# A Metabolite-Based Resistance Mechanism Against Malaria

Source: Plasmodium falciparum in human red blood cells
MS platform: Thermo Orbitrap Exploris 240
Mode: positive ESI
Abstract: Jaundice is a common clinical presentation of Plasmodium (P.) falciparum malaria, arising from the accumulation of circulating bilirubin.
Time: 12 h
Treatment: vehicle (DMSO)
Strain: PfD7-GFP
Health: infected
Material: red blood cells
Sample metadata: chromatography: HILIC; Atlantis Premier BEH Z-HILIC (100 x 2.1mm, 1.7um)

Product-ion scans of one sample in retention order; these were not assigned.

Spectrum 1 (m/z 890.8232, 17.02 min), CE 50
654.3572	100
767.4388	93
553.3099	42
768.4440	39
866.5021	37
820.4840	33
655.3591	33
467.1899	31
749.4449	26
637.3333	25

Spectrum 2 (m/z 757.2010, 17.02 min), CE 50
654.3620	100
538.2227	53
749.4423	48
553.3120	43
466.2795	36
568.6516	28

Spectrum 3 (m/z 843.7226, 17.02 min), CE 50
767.4445	100
654.3591	76
772.4266	51
695.3746	40
538.2249	35
721.2339	34
637.3463	32
479.2812	31
400.1639	31

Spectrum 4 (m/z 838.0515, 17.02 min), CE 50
669.0264	100
734.5717	96

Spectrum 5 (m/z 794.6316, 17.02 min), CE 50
759.3449	100
681.2888	95
488.3734	94
299.7964	92
84.0806	90
102.9368	82

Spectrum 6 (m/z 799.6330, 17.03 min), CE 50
654.3565	100
772.4226	71
767.4377	70
767.9120	64
797.6998	59
768.4370	57
515.2797	54
462.5418	46

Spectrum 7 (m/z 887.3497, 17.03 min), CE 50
110.0715	100
120.0809	40
129.1025	35
95.0177	13

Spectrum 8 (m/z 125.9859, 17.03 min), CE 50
108.0449	100
59.0037	61
78.3793	56
49.6119	52
66.2849	48
57.7639	48
74.8413	47
122.2145	47
71.8203	46

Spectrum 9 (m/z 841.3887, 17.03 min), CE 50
767.4410	100
654.3579	93
553.3098	47
768.4479	39
772.4227	37
749.4443	36
655.3622	35
467.1898	34
820.4831	34
554.2887	33

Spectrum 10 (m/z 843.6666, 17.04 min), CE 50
654.3680	100
767.4432	85
553.3115	62
772.9373	60
467.1886	60
791.4231	52
407.2286	42
443.8124	42

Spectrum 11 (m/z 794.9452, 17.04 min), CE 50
110.0712	100
631.8487	75
274.7204	70
759.9954	68

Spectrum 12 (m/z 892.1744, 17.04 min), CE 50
767.4360	100
820.4509	79
654.3571	76
866.4996	61
760.4139	60
768.4440	60
540.2852	57
485.2857	57

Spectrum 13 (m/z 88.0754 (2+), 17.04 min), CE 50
88.0756	100
70.0650	65
43.0178	31
72.1179	12
97.2255	11
76.8890	10

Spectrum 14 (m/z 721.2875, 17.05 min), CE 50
553.3125	100
654.3595	92
546.5891	80

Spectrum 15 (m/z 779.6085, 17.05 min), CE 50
753.4921	100
607.6168	99
690.7298	96
610.3541	91
727.4366	90
401.8160	86
770.2338	84
717.2201	82
461.0412	74
502.7131	73

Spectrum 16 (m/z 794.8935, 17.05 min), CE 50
228.4251	100
468.4545	88
300.5277	79
163.6954	77

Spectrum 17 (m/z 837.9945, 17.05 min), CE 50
110.0712	100
242.3297	42
172.4468	41
563.5844	40
94.3784	39
228.4079	39
125.6333	36

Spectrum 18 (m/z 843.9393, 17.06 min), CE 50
767.4475	100
654.3574	97
554.2759	55
553.3078	49
820.4774	49
655.3637	46
758.4373	44
768.4359	44
524.2424	41
749.4437	40

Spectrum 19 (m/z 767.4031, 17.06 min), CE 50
84.0806	100
110.0713	78
129.1025	78
86.0965	64
120.0810	35
109.9540	28
366.7317	26
121.9956	25

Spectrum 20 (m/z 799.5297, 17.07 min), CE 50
767.4441	100
637.3328	82
791.4115	67
772.9316	66
654.3542	66
553.3185	56

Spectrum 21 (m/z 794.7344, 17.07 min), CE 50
228.4301	100
110.0717	83
421.3296	68
575.3464	63
88.4057	57

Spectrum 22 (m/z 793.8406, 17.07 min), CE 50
110.0716	100
576.5020	86
526.9446	82
84.0807	77
269.7883	75
348.3475	70
312.9232	66

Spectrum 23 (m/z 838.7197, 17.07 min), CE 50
110.0713	100
120.0810	57
129.1024	52
174.0348	18

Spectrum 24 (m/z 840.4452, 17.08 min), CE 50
767.4498	100
654.3636	57
821.0485	42
831.4709	38
693.3799	34
473.6347	34
553.3104	33
772.4259	33
759.9252	33
403.5410	31

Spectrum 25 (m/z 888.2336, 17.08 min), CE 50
840.4377	100

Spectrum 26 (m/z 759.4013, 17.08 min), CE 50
654.3563	100
643.3346	55
681.3961	51
653.8850	50
706.6517	49
736.3866	49
632.3342	46

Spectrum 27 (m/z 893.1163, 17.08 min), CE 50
654.3585	100
767.4470	87
768.4420	62

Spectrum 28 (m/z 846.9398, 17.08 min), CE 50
442.4133	100
560.5121	90

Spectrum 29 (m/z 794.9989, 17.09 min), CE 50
4641.2407	100
1744.1033	72

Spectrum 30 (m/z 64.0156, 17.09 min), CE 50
52.9115	100
44.8522	88
58.4766	84
